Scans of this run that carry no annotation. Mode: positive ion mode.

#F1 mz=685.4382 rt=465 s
strong (>30%): 685.437
medium (5-30%): 647.366
weak (<5%): 648.370 519.257 629.098 172.954

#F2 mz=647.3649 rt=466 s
strong (>30%): 647.364
weak (<5%): 628.761 608.419 629.089 172.957 186.972 629.425 228.969 629.756 644.099 184.867 645.483 104.960 244.109 643.784 644.455 254.967 645.547 90.942 240.948 200.929 266.875 226.930 132.960 181.062

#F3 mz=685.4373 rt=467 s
strong (>30%): 685.437
weak (<5%): 647.362 648.365 519.257 628.757

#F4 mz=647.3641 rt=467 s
strong (>30%): 647.364
medium (5-30%): 608.418
weak (<5%): 629.094 609.420 172.954 628.758 186.972 104.959 629.432 645.554 643.779 184.865 645.350 132.955 214.948 240.945 284.799 645.504 585.526 630.096 176.988 644.306 244.111 644.541 226.930 221.954 587.502 244.935

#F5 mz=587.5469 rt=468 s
strong (>30%): 587.547 519.257
medium (5-30%): 520.259 104.958
weak (<5%): 186.975 172.957 521.268 90.945 184.863 585.531 585.450 176.041 191.012 514.455 254.971

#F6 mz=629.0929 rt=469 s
strong (>30%): 629.091
medium (5-30%): 172.955
weak (<5%): 627.541 240.949 104.958 186.973 158.942 214.947 519.249 559.520 176.044 228.959 128.923 626.268 230.919 156.961 254.969 626.565 64.937 530.367 175.010

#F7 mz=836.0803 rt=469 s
strong (>30%): 836.079
medium (5-30%): 685.438 686.441
weak (<5%): 172.955 687.437 104.959 157.097 779.523 254.963 214.945 240.948 228.965 780.206 186.969 833.212 404.957 779.864 158.096 834.566 684.273 834.082 226.933

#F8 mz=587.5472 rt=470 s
strong (>30%): 587.546 519.255
medium (5-30%): 520.258
weak (<5%): 172.955 104.959 90.942 186.972 184.867 474.309 176.994 585.448 585.526 64.938 521.274

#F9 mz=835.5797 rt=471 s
strong (>30%): 835.580
medium (5-30%): 685.435 686.442
weak (<5%): 157.097 254.965 687.447 172.955 519.253 64.939 780.188 186.974 779.847 780.534

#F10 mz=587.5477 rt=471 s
strong (>30%): 587.547 519.258
medium (5-30%): 520.261 104.958
weak (<5%): 172.957 186.973 585.453 585.523 584.383 521.272 474.303 217.062 184.864 90.943 200.930 254.965

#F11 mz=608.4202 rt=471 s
strong (>30%): 608.419
weak (<5%): 323.146 228.965 172.957 104.960 134.974 605.431 605.387 240.949 252.860 166.984 186.971 254.964 184.866 156.959 329.234 90.940 176.989 214.948

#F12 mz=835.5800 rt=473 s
strong (>30%): 835.580 685.436
medium (5-30%): 686.439
weak (<5%): 687.450 779.861 240.949 254.965 833.565 172.959 833.624 247.149 519.258 176.991

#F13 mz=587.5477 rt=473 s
strong (>30%): 587.548 519.257
medium (5-30%): 520.262
weak (<5%): 104.960 585.442 474.311 172.955 371.159 585.528 158.937 186.969

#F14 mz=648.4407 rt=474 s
strong (>30%): 648.440
medium (5-30%): 608.422 609.427 186.972 645.546
weak (<5%): 244.112 254.967 240.952 104.961 646.558 214.945 172.955 610.427 268.983 585.523 519.264 176.990 228.963 629.108 646.390 370.958 175.106 237.091 645.383 645.469 323.143 409.262

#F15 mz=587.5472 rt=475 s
strong (>30%): 587.548 519.260
medium (5-30%): 520.262 585.446 104.959 186.972
weak (<5%): 172.955 521.267 584.392 585.533 584.731 497.269 184.866 200.929 584.059 196.969 268.983

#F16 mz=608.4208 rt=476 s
strong (>30%): 608.420
weak (<5%): 240.947 104.959 172.955 228.965 186.972 584.053 254.962 323.149 282.266 268.983 132.957 605.430 156.968 252.862

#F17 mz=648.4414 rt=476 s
strong (>30%): 648.442
medium (5-30%): 608.417 609.420
weak (<5%): 244.112 240.951 186.972 646.558 645.548 254.964 214.950 585.533 104.960 645.487 166.984 172.950 629.087 519.256 389.238 433.003 184.867 176.046 203.010 628.755 314.187 610.429 186.101 645.397

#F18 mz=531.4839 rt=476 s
strong (>30%): 531.485
medium (5-30%): 458.393 104.959 172.954
weak (<5%): 184.866 123.088 176.042 90.943 460.396 300.991 158.938 186.975 176.990 162.021 132.960 175.011 131.987 466.221

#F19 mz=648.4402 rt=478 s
strong (>30%): 648.441
weak (<5%): 645.550 104.960 608.420 254.965 172.959 214.946 645.474 240.949 244.111 228.968 176.989 586.535 409.259 186.972 585.523 268.978 519.264 323.146

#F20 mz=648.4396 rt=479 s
strong (>30%): 648.438
medium (5-30%): 645.551
weak (<5%): 214.946 186.972 608.421 172.953 244.113 646.554 268.984 176.990 645.495 645.364 585.533 254.962 226.935 148.955 447.287 609.422 350.990 585.448 158.935 175.104 505.326 519.253 645.279 209.918

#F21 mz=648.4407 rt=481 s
strong (>30%): 648.440
weak (<5%): 172.956 645.555 240.948 104.959 186.970 254.965 244.117 646.556 268.987 158.935 608.416 214.946 364.947 525.349 175.009 519.258 371.236 228.964 336.928 582.995 585.432 645.495 359.929 505.332 645.452

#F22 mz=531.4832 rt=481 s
strong (>30%): 531.482
medium (5-30%): 458.394 123.087
weak (<5%): 459.399 104.959 460.408 392.342 90.942 315.179 529.402 184.864 529.305 186.973 223.075

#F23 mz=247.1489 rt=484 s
strong (>30%): 124.056
medium (5-30%): 148.060 107.027 165.090 125.058 149.063 83.023
weak (<5%): 80.909

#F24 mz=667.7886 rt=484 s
strong (>30%): 667.788
medium (5-30%): 519.259 172.955 520.267 648.435 214.947 254.968 648.784
weak (<5%): 665.356 240.949 186.972 104.960 228.965 648.106 665.545 268.982 311.283 629.371 649.123 176.043 521.263 323.133 664.443 226.930 446.992 380.236 64.938 200.931

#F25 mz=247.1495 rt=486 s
strong (>30%): 124.057
medium (5-30%): 148.060 165.088
weak (<5%): 107.029 83.022

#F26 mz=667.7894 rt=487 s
strong (>30%): 667.789
medium (5-30%): 519.260
weak (<5%): 172.958 585.446 520.265 186.972 254.964 648.110 214.946 648.442 648.774 240.946 104.959 228.960 665.362 447.283 586.463 311.284 521.262 665.567 117.059 207.937 597.296 176.042 389.241 132.960 598.483 286.975

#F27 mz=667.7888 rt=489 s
strong (>30%): 667.788
medium (5-30%): 519.256
weak (<5%): 104.961 520.262 254.965 268.982 409.254 648.437 186.971 585.445 172.955 665.348 311.284 648.111 117.059 664.546 665.547 665.429 214.948 228.970 156.957 323.144 293.121 514.984

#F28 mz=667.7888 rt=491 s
strong (>30%): 667.788
medium (5-30%): 519.256
weak (<5%): 104.959 520.256 172.956 585.449 665.352 240.950 311.281 467.299 254.965 186.972 214.948 554.871 665.537 351.212 438.279 586.467 244.937 622.740 156.962 301.193 438.791

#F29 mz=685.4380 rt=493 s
strong (>30%): 685.438

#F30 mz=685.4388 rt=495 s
strong (>30%): 685.438

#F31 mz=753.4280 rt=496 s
strong (>30%): 685.438 686.440
medium (5-30%): 88.077 687.443

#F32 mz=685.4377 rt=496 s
strong (>30%): 685.438

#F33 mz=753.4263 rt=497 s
strong (>30%): 685.438 686.441
medium (5-30%): 687.442 88.077

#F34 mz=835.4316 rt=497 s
strong (>30%): 685.438 686.441
medium (5-30%): 687.446

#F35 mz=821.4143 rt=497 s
strong (>30%): 685.437 686.440
medium (5-30%): 687.444

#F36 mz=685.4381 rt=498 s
strong (>30%): 685.438

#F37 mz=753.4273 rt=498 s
strong (>30%): 685.438 686.441
medium (5-30%): 687.446 88.076

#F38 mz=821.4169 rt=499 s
strong (>30%): 685.438 686.441
medium (5-30%): 687.443

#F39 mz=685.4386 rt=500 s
strong (>30%): 685.439

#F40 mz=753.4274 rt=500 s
strong (>30%): 685.438 686.441
medium (5-30%): 88.076 687.446

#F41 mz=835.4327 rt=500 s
strong (>30%): 685.438 686.443
medium (5-30%): 687.447

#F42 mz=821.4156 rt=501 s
strong (>30%): 685.439 686.442
medium (5-30%): 687.446

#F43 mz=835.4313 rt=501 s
strong (>30%): 685.438 686.442
medium (5-30%): 687.445

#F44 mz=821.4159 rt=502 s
strong (>30%): 685.438 686.441
medium (5-30%): 687.443

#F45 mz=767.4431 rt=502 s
strong (>30%): 685.438 686.439
medium (5-30%): 102.094 687.444

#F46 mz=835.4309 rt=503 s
strong (>30%): 685.437 686.441
medium (5-30%): 687.443

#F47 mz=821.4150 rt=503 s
strong (>30%): 685.437 686.440
medium (5-30%): 687.442

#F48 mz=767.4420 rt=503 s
strong (>30%): 685.437 686.441
medium (5-30%): 102.094 687.443

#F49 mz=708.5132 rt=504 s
strong (>30%): 551.325 607.389 495.262 663.454 552.329
medium (5-30%): 664.457 608.394 496.264 439.199 706.487 706.148 686.800 687.143 553.338 706.812 609.401 665.463 687.469 705.475
weak (<5%): 687.806

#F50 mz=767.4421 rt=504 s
strong (>30%): 685.438 686.440 102.094
medium (5-30%): 687.443

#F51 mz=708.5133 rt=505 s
strong (>30%): 495.261 551.328 607.390 663.455 552.328 608.391 496.263
medium (5-30%): 706.482 664.458 706.150 439.199 687.133 686.795 665.456 609.399 440.204 687.464 553.333 706.823 705.804 497.268
weak (<5%): 705.470

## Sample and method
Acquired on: impact HD
Run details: material: bacterial culture extract; run type: medium control; medium: BHI; time: 48 h
Data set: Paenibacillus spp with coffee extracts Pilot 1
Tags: Paenibacillus, Coffee
MassIVE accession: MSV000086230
